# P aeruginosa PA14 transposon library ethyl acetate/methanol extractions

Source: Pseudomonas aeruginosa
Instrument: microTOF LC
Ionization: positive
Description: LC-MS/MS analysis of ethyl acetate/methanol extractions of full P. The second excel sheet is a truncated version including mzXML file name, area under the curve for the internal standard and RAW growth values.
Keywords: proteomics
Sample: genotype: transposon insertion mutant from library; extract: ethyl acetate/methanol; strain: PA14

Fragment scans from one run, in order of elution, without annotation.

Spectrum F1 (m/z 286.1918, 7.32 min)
(146.0576; 25)
(147.0666; 22)
(173.0841; 9)
(174.0632; 9)
(174.1217; 12)
(175.0635; 91)
(176.0685; 14)
(184.0754; 9)
(186.0559; 100)
(187.0619; 11)
(188.0711; 47)
(200.0680; 14)
(201.0839; 21)
(202.0884; 10)
(207.0567; 13)
(226.1317; 12)
(258.1395; 13)
(284.2123; 10)

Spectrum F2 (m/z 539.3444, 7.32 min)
(309.1296; 3)
(373.1964; 4)
(385.1606; 3)
(441.2184; 12)
(442.2120; 8)
(497.2744; 100)
(498.2838; 37)
(499.2875; 5)
(536.3889; 5)
(537.4057; 5)

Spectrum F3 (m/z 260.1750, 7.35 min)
(97.0369; 17)
(105.0568; 15)
(133.0484; 18)
(146.0541; 18)
(147.0686; 35)
(148.0964; 11)
(159.0661; 13)
(175.0625; 100)
(176.0736; 16)
(186.0543; 17)
(188.0702; 49)
(189.0585; 13)
(203.0862; 16)
(227.1103; 12)
(257.3105; 13)
(258.1461; 33)

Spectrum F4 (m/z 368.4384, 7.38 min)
(102.0925; 22)
(165.9806; 27)
(198.1392; 21)
(200.1900; 22)
(284.2918; 100)
(285.2949; 17)
(366.3812; 39)

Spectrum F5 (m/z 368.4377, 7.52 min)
(159.1317; 58)
(163.1609; 63)
(200.1375; 53)
(230.1672; 53)
(284.2917; 100)
(325.3686; 63)
(328.1414; 53)
(329.1120; 68)

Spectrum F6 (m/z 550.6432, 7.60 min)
(263.1945; 9)
(298.3403; 10)
(311.8205; 4)
(312.1675; 5)
(313.1816; 100)
(457.4249; 9)
(507.3561; 7)
(547.4854; 7)
(548.6045; 5)

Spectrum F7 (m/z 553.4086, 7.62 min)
(263.2003; 11)
(313.1829; 100)
(314.1870; 15)
(315.1813; 5)
(550.6266; 14)
(551.6272; 5)

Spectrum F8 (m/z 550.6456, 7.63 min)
(263.1975; 9)
(298.3474; 5)
(313.1829; 100)
(314.1868; 4)

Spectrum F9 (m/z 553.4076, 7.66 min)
(152.1032; 3)
(263.1980; 5)
(298.3481; 9)
(312.1761; 4)
(313.1819; 100)
(314.1865; 21)
(331.1963; 3)
(550.6268; 23)
(551.6367; 12)

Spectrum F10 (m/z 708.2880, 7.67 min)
(299.0295; 12)
(315.0634; 7)
(317.0410; 7)
(333.0603; 11)
(383.0843; 15)
(417.1218; 8)
(433.1206; 15)
(435.1131; 7)
(651.2037; 23)
(652.2172; 11)
(653.1901; 8)
(654.2062; 8)
(667.2399; 100)
(668.2402; 40)
(669.2343; 54)
(669.7289; 7)
(670.2446; 20)
(685.2614; 8)

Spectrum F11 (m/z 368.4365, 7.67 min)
(244.7307; 71)
(253.1983; 71)
(257.2714; 82)
(312.3336; 82)
(357.3032; 100)

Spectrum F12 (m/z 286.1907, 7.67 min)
(147.0709; 31)
(160.0736; 18)
(170.0630; 24)
(174.0509; 84)
(175.0657; 68)
(176.0664; 53)
(177.0319; 28)
(186.0544; 100)
(188.0849; 16)
(198.0957; 21)
(200.0777; 34)
(212.1052; 35)
(226.0661; 22)
(252.9144; 16)
(284.2961; 14)

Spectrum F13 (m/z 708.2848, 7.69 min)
(292.9969; 6)
(299.0266; 11)
(315.0582; 6)
(317.0366; 5)
(333.0425; 7)
(361.0714; 6)
(383.0815; 18)
(415.1027; 7)
(419.1284; 8)
(433.1245; 14)
(651.2012; 28)
(653.2042; 7)
(667.2352; 100)
(667.7418; 6)
(668.2395; 39)
(669.2350; 36)
(670.2383; 9)
(671.2109; 8)

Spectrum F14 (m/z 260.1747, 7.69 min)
(109.0136; 22)
(145.8332; 13)
(146.0689; 13)
(147.0750; 20)
(175.0665; 100)
(176.0745; 21)
(177.0739; 18)
(180.8340; 12)
(186.0578; 15)
(188.0811; 57)
(200.1099; 17)

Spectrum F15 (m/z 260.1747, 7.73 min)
(146.0620; 30)
(159.0590; 15)
(175.0620; 100)
(187.0580; 20)
(188.0793; 14)

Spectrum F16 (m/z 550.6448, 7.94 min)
(102.1251; 35)
(211.0940; 40)
(286.1851; 43)
(298.3488; 100)
(324.0541; 32)
(505.4520; 32)
(507.3884; 35)
(512.4402; 52)
(548.3396; 72)
(548.4739; 50)

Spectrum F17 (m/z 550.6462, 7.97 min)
(284.9998; 39)
(298.3413; 100)
(299.3470; 32)
(445.3215; 37)
(452.4109; 30)
(491.1524; 44)
(507.3622; 39)
(508.3498; 27)
(527.3790; 35)

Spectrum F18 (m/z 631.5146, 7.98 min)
(268.1479; 11)
(286.1630; 8)
(290.1663; 9)
(337.2656; 10)
(362.1934; 15)
(364.1896; 9)
(418.2487; 44)
(419.2446; 8)
(420.2501; 17)
(474.3138; 74)
(475.3147; 22)
(530.3778; 100)
(530.5746; 8)
(531.3773; 24)
(532.3934; 15)
(586.4360; 49)
(587.4341; 11)
(629.3990; 10)

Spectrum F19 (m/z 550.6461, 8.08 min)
(297.3444; 31)
(298.3466; 81)
(299.3481; 100)
(300.3525; 34)
(311.1516; 31)
(434.4816; 42)
(511.3477; 45)
(540.0291; 39)

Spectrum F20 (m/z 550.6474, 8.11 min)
(294.0986; 21)
(298.3541; 100)
(321.1225; 30)
(351.7446; 22)
(352.9889; 23)
(408.4048; 35)
(509.4276; 25)
(511.3715; 22)

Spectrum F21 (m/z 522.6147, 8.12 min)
(255.2598; 70)
(269.3177; 58)
(270.3101; 100)
(288.2041; 53)
(289.2872; 53)
(298.3271; 44)
(299.3577; 65)
(362.3912; 49)
(363.2046; 65)
(402.3733; 84)
(443.2654; 53)
(475.3892; 53)
(481.3672; 53)
(483.4632; 56)
(502.4886; 46)
(519.3150; 51)

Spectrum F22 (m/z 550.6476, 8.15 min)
(101.0778; 64)
(107.9579; 54)
(223.1422; 34)
(286.1848; 43)
(298.3521; 100)
(299.3473; 41)
(509.3711; 70)
(510.3741; 46)
(547.7505; 27)

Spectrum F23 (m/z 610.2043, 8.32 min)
(91.0607; 15)
(147.0669; 11)
(149.0332; 9)
(151.0510; 9)
(167.0599; 41)
(221.0842; 28)
(225.0450; 9)
(239.0961; 33)
(281.0432; 15)
(285.0099; 51)
(299.0620; 40)
(355.0719; 100)
(356.0675; 26)
(357.0685; 11)
(384.9361; 9)
(385.4240; 10)
(400.9815; 14)
(415.0629; 9)

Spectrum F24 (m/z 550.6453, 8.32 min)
(297.2116; 26)
(298.3445; 100)
(345.1183; 21)
(471.4652; 21)
(507.3589; 21)
(511.3867; 19)
(512.4106; 23)

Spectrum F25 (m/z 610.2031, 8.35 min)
(73.0458; 12)
(91.0606; 14)
(149.0443; 18)
(167.0574; 39)
(225.0404; 13)
(239.0943; 56)
(266.9945; 21)
(281.0511; 15)
(285.0099; 71)
(286.0092; 12)
(299.0718; 53)
(300.0602; 18)
(344.9842; 13)
(355.0695; 100)
(356.0680; 42)
(357.0638; 15)
(400.9881; 17)
(419.0001; 12)

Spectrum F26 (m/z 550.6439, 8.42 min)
(72.0902; 27)
(296.3438; 20)
(298.3506; 100)
(347.7872; 26)
(369.0832; 17)
(452.2071; 38)
(503.4036; 19)
(508.4356; 16)
(509.3702; 26)
(532.4845; 20)
(547.3775; 14)
(548.6031; 15)

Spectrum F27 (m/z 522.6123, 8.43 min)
(71.0925; 59)
(82.9477; 62)
(268.2899; 62)
(270.3330; 56)
(271.3089; 51)
(285.0318; 69)
(286.1736; 51)
(298.3458; 100)
(365.3457; 51)
(385.1483; 56)

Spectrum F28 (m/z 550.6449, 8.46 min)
(174.1342; 9)
(239.0889; 10)
(286.1847; 7)
(296.0918; 9)
(296.3262; 9)
(297.3324; 8)
(298.3467; 100)
(299.3531; 29)
(385.3614; 8)
(479.3448; 7)
(503.3898; 8)
(509.3774; 22)
(510.3638; 11)
(511.4066; 7)
(512.4105; 10)
(547.3392; 10)

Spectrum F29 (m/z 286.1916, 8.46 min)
(92.0548; 21)
(146.0560; 31)
(147.0691; 50)
(158.0632; 30)
(159.0745; 21)
(160.0729; 23)
(174.0576; 50)
(175.0624; 100)
(185.0924; 17)
(186.0581; 100)
(187.0486; 21)
(188.0697; 50)
(189.0712; 25)
(200.0822; 18)
(202.0931; 19)
(214.1022; 24)
(228.1012; 17)
(284.3367; 20)

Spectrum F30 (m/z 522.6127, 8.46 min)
(108.0770; 42)
(125.1344; 31)
(136.0726; 34)
(185.8910; 42)
(220.0300; 31)
(270.3213; 100)
(271.3147; 50)
(299.3441; 80)
(308.3573; 48)
(475.4038; 34)
(519.3641; 28)

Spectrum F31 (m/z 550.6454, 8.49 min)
(143.0521; 11)
(225.0503; 14)
(260.1613; 11)
(296.3264; 23)
(298.3479; 100)
(299.3650; 14)
(313.1776; 14)
(335.2787; 13)
(429.3407; 12)
(440.5328; 13)
(475.3944; 12)
(503.4641; 11)
(507.3630; 15)
(509.3868; 28)
(515.4594; 19)
(517.4438; 13)
(547.3691; 13)
(548.4470; 12)

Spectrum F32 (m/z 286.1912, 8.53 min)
(130.0664; 15)
(134.0951; 17)
(146.0602; 8)
(158.0556; 12)
(159.0723; 17)
(174.0590; 21)
(175.0631; 41)
(185.0756; 24)
(186.0548; 100)
(188.0685; 26)
(189.0682; 16)
(198.1009; 16)
(202.0802; 16)
(212.1977; 16)
(270.1878; 10)
(284.2144; 18)
(284.3207; 21)
